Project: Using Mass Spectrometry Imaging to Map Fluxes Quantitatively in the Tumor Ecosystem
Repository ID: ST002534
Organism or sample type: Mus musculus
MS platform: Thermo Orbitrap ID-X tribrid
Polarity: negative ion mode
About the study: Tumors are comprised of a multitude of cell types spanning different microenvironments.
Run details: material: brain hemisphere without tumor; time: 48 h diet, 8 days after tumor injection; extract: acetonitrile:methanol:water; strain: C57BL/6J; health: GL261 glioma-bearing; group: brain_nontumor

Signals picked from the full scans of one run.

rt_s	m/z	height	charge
430	629.899	8.7e3	-
430	414.847	6.8e3	-
430	294.928	6.0e3	-
430	672.942	5.6e3	-
430	488.879	5.4e3	-
430	79.963	4.8e3	-
430	96.973	4.6e3	-
430	78.962	4.2e3	-
430	178.940	3.6e3	-
430	78.953	3.0e3	-
430	314.905	2.9e3	-
430	194.900	2.3e3	-
430	78.950	1.9e3	-
430	159.965	1.9e3	-
430	78.749	1.8e3	-
430	586.857	1.6e3	-
431	80.963	2.2e4	-
431	346.056	2.1e4	1
431	194.942	1.6e4	-
431	621.979	1.1e4	1
431	173.494	9.4e3	-
431	292.916	8.9e3	-
431	426.005	7.5e3	-
431	78.963	5.6e3	-
431	78.954	4.5e3	-
431	78.964	4.5e3	-
431	290.968	4.2e3	-
431	665.022	4.2e3	-
431	78.964	3.7e3	-
431	78.942	3.7e3	-
431	281.031	3.6e3	-
431	292.914	3.4e3	-
431	629.891	3.3e3	-
431	574.964	3.2e3	-
431	96.976	3.2e3	-
431	78.965	2.8e3	-
431	78.976	2.8e3	-
431	78.966	2.7e3	-
431	78.967	2.4e3	-
431	770.919	2.3e3	-
